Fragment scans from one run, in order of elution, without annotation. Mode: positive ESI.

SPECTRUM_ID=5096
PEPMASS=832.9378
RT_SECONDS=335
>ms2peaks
668.932	100
586.921	64
750.933	58
504.914	22
709.920	11
128.959	9
832.935	8
422.903	7
627.918	5
//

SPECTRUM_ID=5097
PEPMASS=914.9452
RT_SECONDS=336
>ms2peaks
750.922	100
832.926	75
668.924	60
586.924	33
914.958	26
873.947	23
791.923	22
504.920	8
709.928	8
269.006	6
//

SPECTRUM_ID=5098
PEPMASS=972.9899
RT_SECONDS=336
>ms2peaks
808.976	100
890.984	87
726.969	61
849.979	25
644.953	24
972.992	19
562.956	9
269.013	9
832.947	8
931.977	7
//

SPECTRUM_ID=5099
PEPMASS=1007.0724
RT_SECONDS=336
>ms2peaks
679.045	100
515.035	73
843.069	63
761.053	40
597.025	20
433.017	13
890.988	9
925.069	9
269.010	9
808.972	7
//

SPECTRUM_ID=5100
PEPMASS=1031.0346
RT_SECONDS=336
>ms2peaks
867.022	100
785.025	62
949.022	46
703.010	36
538.995	15
679.042	10
515.025	9
621.000	9
843.056	7
269.008	5
//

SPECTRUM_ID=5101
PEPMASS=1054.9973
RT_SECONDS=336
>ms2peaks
972.992	100
890.984	84
808.976	33
1054.992	25
726.965	20
867.018	14
644.950	14
931.968	13
785.025	10
949.035	10
//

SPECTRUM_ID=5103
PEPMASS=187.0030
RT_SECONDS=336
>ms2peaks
104.996	100
//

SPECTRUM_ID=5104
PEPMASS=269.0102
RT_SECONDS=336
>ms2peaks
104.996	100
//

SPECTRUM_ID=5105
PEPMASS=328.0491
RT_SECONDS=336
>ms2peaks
104.996	100
164.035	82
120.007	28
62.982	8
//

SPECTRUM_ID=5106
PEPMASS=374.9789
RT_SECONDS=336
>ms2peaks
128.958	100
//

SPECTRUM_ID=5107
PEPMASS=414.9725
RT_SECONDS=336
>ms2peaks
128.958	100
250.959	5
//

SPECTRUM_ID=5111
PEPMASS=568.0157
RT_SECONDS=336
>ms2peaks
128.958	100
292.973	88
322.000	87
187.003	86
104.995	68
374.983	43
269.012	41
316.938	38
456.987	35
538.991	21
//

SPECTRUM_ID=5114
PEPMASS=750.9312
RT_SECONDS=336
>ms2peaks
586.914	100
504.907	70
668.924	30
422.900	16
128.959	16
292.973	5
627.928	5
340.890	4
//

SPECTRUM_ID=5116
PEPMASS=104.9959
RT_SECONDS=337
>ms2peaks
46.990	100
58.068	100
63.893	100
66.044	100
80.103	100
90.875	100
99.887	100
41.986	86
44.979	86
47.973	86
//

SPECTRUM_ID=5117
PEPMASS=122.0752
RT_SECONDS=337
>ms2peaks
42.034	100
54.035	14
64.016	14
41.913	7
52.021	7
56.052	7
68.884	7
78.033	7
80.049	7
81.049	7
//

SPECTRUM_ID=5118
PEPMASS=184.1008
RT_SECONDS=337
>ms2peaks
98.986	100
102.100	100
125.021	100
58.068	50
82.995	50
84.946	50
111.007	50
119.013	50
139.135	50
50.963	43
//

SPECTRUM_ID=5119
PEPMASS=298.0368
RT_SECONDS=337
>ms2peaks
134.022	100
//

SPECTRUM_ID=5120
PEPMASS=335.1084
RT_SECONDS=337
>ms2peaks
335.110	100
134.021	18
203.062	17
128.956	6
130.960	4
129.959	3
191.241	1
245.061	1
316.871	1
317.091	1
//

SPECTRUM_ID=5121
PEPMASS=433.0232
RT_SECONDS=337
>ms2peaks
104.996	100
187.003	87
269.010	6
//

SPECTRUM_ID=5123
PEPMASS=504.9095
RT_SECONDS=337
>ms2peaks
340.893	100
128.958	49
234.927	21
422.909	10
250.959	5
274.929	5
316.943	5
364.895	4
//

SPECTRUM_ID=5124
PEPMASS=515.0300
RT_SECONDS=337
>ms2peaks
269.008	100
187.003	88
104.996	23
//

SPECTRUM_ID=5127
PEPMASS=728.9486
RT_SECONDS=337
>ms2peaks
586.917	100
504.907	71
292.968	68
520.933	38
438.942	38
128.959	37
602.963	35
422.909	28
668.942	18
605.817	15
//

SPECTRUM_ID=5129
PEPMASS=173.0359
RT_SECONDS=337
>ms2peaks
67.058	100
143.932	100
162.121	100
169.963	100
49.909	86
59.035	86
59.938	86
60.997	86
62.009	86
63.885	86
//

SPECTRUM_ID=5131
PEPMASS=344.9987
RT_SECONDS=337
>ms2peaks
104.996	100
128.959	14
141.988	9
262.984	8
//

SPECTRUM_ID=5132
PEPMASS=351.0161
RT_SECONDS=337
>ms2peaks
104.996	100
187.003	12
//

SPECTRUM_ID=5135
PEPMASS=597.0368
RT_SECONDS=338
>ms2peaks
269.012	100
187.001	35
316.931	9
351.014	9
433.014	8
128.954	6
//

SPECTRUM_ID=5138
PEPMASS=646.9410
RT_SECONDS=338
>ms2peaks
438.930	100
422.903	86
504.911	72
316.941	34
356.918	33
128.953	21
520.946	21
398.935	17
274.925	13
340.888	13
//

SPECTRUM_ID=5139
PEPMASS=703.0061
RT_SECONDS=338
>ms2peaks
292.965	100
456.993	64
374.972	47
538.992	22
128.958	19
438.939	10
466.861	10
605.824	10
356.921	6
446.862	6
//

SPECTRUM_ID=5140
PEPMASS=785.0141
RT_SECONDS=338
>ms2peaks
538.988	100
456.987	66
292.973	58
374.986	46
621.010	36
702.987	19
128.961	14
616.978	14
577.899	9
600.956	9
//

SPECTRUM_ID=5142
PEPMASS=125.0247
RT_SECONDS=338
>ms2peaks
42.036	100
41.913	67
43.033	67
77.988	33
102.124	33
113.952	33
44.053	29
45.009	29
54.036	29
55.018	29
//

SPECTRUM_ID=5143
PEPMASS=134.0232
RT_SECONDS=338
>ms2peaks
41.970	100
44.051	100
70.070	100
71.048	100
102.004	100
40.059	86
40.924	86
44.997	86
45.995	86
46.989	86
//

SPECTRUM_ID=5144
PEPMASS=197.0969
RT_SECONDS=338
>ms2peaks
122.070	100
152.073	100
66.902	50
81.048	50
85.978	50
87.034	50
138.045	50
142.955	50
171.905	50
50.029	43
//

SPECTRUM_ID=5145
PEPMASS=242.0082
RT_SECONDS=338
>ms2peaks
62.983	100
120.004	53
98.979	8
112.963	8
168.181	8
88.078	4
89.071	4
95.886	4
97.060	4
102.873	4
//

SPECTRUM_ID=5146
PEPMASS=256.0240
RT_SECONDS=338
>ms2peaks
134.024	100
62.985	80
132.003	80
120.006	40
91.093	20
95.937	20
108.989	20
115.938	20
141.986	20
151.061	20
//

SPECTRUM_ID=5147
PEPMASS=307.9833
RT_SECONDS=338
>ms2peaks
128.958	100
//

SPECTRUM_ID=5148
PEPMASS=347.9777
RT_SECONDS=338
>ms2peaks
128.956	100
144.930	4
//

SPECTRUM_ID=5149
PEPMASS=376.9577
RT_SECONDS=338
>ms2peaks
128.956	100
234.927	15
//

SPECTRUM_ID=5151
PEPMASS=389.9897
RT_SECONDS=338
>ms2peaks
128.956	100
//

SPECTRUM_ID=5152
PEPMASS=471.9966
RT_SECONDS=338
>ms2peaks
128.959	100
307.983	15
292.973	6
//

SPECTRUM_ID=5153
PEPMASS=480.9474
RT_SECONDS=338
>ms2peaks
234.923	100
316.928	85
128.954	42
279.004	9
279.991	9
337.017	9
367.849	9
40.061	4
120.928	4
169.820	4
//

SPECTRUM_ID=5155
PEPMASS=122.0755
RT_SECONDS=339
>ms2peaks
42.036	100
81.046	25
54.035	20
80.053	5
122.076	5
//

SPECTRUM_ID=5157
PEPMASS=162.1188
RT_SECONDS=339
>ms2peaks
85.032	100
60.083	88
43.019	86
103.042	73
102.095	63
57.035	22
162.117	17
58.067	15
59.074	11
44.051	8
//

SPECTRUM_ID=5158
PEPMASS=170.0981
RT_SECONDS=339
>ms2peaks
124.091	100
83.060	54
96.070	27
109.079	19
85.032	14
103.041	14
97.078	13
102.093	11
56.050	10
81.048	9
//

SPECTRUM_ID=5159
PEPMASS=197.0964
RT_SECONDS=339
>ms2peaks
124.089	100
81.048	39
83.062	39
96.071	29
56.051	19
97.077	19
109.079	19
122.075	19
152.071	19
76.920	10
//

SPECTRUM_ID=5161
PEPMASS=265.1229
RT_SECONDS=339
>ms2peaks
122.076	100
144.053	16
81.046	7
//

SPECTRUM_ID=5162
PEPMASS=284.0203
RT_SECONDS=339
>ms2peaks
122.076	100
120.007	45
144.053	29
81.045	12
//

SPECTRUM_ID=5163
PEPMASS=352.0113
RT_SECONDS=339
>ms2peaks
128.958	100
104.995	10
120.004	10
105.998	4
141.989	4
//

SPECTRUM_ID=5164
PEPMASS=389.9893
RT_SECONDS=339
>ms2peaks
128.958	100
240.012	7
72.086	5
120.004	5
279.231	5
321.987	5
//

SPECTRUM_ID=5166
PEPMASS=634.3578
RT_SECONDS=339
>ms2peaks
634.354	100
128.958	2
70.068	1
468.958	1
617.327	1
120.006	1
234.929	1
237.151	1
371.944	1
381.205	1
//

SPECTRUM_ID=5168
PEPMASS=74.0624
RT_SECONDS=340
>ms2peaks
56.051	100
42.035	50
46.654	50
57.036	50
63.239	50
65.090	50
68.051	50
43.012	43
44.056	43
46.933	43
//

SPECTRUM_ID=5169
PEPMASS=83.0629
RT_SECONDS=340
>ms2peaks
42.034	100
56.051	18
83.062	8
66.036	5
//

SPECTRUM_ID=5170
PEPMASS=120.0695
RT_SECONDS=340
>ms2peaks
56.051	100
74.062	23
102.095	20
57.035	19
58.066	18
59.074	14
43.018	7
60.083	4
//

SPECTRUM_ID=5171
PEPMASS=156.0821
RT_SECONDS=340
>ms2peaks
110.073	100
83.062	67
93.047	32
82.053	24
56.051	19
95.062	10
81.045	9
96.058	7
66.035	5
//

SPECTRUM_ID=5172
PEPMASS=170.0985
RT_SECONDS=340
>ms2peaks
124.091	100
83.062	49
96.070	24
109.079	18
56.051	9
97.080	9
81.045	7
68.051	7
//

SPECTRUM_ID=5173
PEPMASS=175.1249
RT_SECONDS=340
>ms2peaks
70.067	100
60.058	9
124.089	5
//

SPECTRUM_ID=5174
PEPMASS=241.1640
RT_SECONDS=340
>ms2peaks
241.161	100
98.976	48
84.084	19
70.068	17
58.065	16
196.109	13
144.104	8
62.981	5
128.116	5
54.978	3
//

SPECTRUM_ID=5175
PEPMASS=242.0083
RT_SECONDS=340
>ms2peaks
62.982	100
120.004	68
98.976	12
141.993	8
//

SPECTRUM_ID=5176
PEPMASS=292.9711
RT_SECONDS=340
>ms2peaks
128.958	100
120.006	4
//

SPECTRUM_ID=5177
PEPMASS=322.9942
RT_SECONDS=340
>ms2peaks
128.958	100
84.967	8
105.000	8
173.035	8
191.058	8
145.050	5
162.129	5
226.052	5
//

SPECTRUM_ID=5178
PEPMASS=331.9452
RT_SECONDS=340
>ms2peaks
128.958	100
//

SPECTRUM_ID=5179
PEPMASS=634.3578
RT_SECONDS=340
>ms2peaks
634.354	100
128.956	2
398.225	1
617.334	1
632.377	1
//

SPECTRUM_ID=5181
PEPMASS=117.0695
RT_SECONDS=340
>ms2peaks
54.035	100
71.062	61
55.021	57
82.031	48
72.047	43
44.014	34
99.062	26
42.034	17
58.055	17
76.043	17
//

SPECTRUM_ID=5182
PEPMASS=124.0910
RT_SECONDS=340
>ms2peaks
42.035	100
//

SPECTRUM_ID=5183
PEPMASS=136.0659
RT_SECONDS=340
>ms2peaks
119.039	100
136.065	50
67.031	43
92.028	43
94.044	26
91.058	17
109.016	17
42.035	9
53.999	9
65.039	9
//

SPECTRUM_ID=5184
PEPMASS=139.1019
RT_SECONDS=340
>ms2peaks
81.046	100
122.075	44
42.035	38
54.032	12
56.968	6
124.108	6
136.067	6
//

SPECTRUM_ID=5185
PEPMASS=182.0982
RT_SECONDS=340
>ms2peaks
109.076	100
95.063	98
81.045	68
91.057	60
122.078	42
123.049	33
68.051	25
98.980	25
119.053	25
136.077	25
//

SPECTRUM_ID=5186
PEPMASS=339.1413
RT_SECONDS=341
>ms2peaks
309.126	100
120.004	66
95.051	33
136.092	33
195.024	33
252.098	33
282.123	33
40.063	17
91.056	17
130.050	17
//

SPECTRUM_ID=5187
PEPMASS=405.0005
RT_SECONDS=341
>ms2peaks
128.956	100
307.189	13
340.667	13
82.049	7
87.044	7
110.008	7
120.006	7
160.044	7
163.051	7
187.058	7
//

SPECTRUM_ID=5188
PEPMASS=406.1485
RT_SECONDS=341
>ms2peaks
406.147	100
388.135	8
128.956	6
244.083	6
120.007	4
203.062	4
208.067	4
305.099	4
62.981	2
123.073	2
//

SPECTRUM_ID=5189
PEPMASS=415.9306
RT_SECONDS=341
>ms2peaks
128.961	100
291.982	66
247.956	61
274.925	34
406.164	34
265.974	25
101.062	17
183.154	17
213.096	17
234.929	17
//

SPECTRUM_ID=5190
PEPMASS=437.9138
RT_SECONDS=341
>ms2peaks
128.956	100
340.893	58
234.933	28
287.950	19
331.987	19
84.113	9
90.902	9
106.011	9
129.085	9
129.941	9
//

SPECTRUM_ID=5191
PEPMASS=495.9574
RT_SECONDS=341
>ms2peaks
329.964	100
331.941	64
128.956	64
316.940	38
234.931	28
352.010	28
220.944	19
365.166	19
84.949	9
144.928	9
//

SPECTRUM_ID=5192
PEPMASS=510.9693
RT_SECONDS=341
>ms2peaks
331.943	100
344.979	40
234.920	32
389.002	24
128.962	16
291.997	16
316.928	16
329.990	16
367.030	16
370.092	16
//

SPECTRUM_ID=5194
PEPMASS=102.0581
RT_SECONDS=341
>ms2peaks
58.067	100
56.053	52
43.055	24
59.075	24
41.042	16
57.071	8
66.094	8
72.044	8
42.038	7
44.053	7
//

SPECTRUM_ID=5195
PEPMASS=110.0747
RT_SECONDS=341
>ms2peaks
56.049	100
83.063	100
66.040	50
81.046	50
93.049	50
110.072	50
82.066	25
43.043	21
46.993	21
47.918	21
//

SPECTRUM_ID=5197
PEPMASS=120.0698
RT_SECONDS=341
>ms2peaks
56.051	100
74.062	28
102.093	20
57.034	19
58.066	16
59.074	9
//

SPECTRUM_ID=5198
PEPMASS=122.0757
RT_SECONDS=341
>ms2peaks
42.034	100
81.045	16
54.037	11
56.052	10
//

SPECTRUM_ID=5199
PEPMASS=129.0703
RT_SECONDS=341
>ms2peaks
83.063	100
56.051	18
66.036	8
//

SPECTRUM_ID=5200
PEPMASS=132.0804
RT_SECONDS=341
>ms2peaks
44.051	100
68.051	36
43.030	26
83.063	25
86.062	24
41.039	15
90.058	14
58.066	6
//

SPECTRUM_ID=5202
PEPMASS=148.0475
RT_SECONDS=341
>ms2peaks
74.007	100
46.995	27
62.983	15
88.024	15
102.006	7
44.980	5
//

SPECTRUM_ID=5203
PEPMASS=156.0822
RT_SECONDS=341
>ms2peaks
96.058	100
110.075	69
83.062	38
93.047	31
82.057	16
69.046	6
138.071	6
56.050	6
95.060	4
68.052	4
//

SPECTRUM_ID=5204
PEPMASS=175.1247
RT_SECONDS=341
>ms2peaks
70.067	100
60.057	6
96.056	4
//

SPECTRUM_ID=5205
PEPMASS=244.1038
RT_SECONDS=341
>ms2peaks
72.082	100
70.068	12
//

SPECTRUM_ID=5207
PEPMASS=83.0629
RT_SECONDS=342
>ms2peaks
42.035	100
56.049	28
66.035	14
83.067	14
43.043	7
68.922	7
40.021	6
43.917	6
44.047	6
47.977	6
//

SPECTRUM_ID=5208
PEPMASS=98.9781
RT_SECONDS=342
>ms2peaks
42.034	100
54.987	28
43.016	21
71.953	21
80.976	21
56.967	14
98.978	14
41.032	7
70.067	7
71.062	7
//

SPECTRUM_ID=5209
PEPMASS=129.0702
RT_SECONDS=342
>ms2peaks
83.063	100
56.051	21
66.035	7
//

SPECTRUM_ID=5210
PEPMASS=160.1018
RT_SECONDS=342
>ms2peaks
83.062	100
100.078	59
56.050	33
62.981	22
66.035	13
84.966	10
114.093	10
40.961	6
70.067	6
72.083	6
//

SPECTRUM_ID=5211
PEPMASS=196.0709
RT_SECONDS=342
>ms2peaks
89.008	100
57.036	82
61.013	27
74.006	27
113.990	27
58.997	20
72.965	20
107.022	20
45.036	13
83.977	13
//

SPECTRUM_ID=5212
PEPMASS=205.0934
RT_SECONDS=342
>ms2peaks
62.982	100
84.048	100
82.066	67
85.029	67
86.030	67
47.924	33
56.933	33
57.068	33
57.943	33
61.017	33
//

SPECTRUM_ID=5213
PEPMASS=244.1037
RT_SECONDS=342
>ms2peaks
72.083	100
70.069	10
84.048	4
//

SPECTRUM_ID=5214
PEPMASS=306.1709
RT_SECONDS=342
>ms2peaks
70.068	100
175.126	36
243.050	36
112.091	27
140.022	27
164.034	27
186.030	27
214.026	27
233.119	27
60.054	18
//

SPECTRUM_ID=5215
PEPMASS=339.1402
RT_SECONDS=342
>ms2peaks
339.144	100
282.118	33
309.131	26
195.016	20
70.068	13
120.009	13
155.049	13
252.116	13
44.040	7
62.984	7
//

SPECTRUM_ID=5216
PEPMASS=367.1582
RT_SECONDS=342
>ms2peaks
228.078	100
122.076	47
128.959	18
246.090	18
210.064	17
182.071	13
124.092	4
155.082	4
176.149	4
244.169	4
//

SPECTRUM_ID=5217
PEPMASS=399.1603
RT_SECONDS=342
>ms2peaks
250.101	100
136.066	50
128.961	38
102.060	35
97.030	27
228.072	27
234.927	27
74.024	11
111.048	11
122.078	11
//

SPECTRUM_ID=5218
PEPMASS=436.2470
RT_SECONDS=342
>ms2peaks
436.243	100
329.967	53
128.954	42
120.081	32
419.211	32
234.927	21
272.149	21
287.166	21
79.025	11
86.099	11
//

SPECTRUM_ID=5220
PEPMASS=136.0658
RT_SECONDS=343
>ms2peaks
119.041	100
136.067	40
92.027	12
91.056	9
65.015	6
94.046	6
109.019	6
//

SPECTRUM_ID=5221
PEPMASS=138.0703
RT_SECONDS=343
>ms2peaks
96.059	100
95.071	21
119.041	21
136.067	21
68.053	11
69.048	11
71.088	11
92.024	11
94.067	11
121.020	11
//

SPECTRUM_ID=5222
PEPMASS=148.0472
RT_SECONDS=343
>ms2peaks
74.007	100
46.996	28
88.023	10
102.002	9
62.984	5
44.980	5
120.012	5
//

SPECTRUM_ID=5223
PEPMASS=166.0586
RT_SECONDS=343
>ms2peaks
74.026	100
56.050	87
75.029	17
102.058	14
120.084	10
46.032	6
65.009	6
84.047	6
103.063	4
//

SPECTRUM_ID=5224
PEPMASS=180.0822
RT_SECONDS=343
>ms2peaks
74.026	100
110.072	100
56.966	67
45.033	33
46.030	33
51.895	33
56.053	33
57.072	33
59.992	33
78.949	33
//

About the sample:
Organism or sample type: Homo sapiens
Instrument: ABI Sciex 6600 TripleTOF
Genotype: wild type
Material: breast cancer cells
Strain: MCF-7
Run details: treatment: Wild-type; chromatography: Reversed phase; ACQUITY UPLC BEH Amide (100 x 2.1mm,1.7um); sample source: MCF-7 cell
Data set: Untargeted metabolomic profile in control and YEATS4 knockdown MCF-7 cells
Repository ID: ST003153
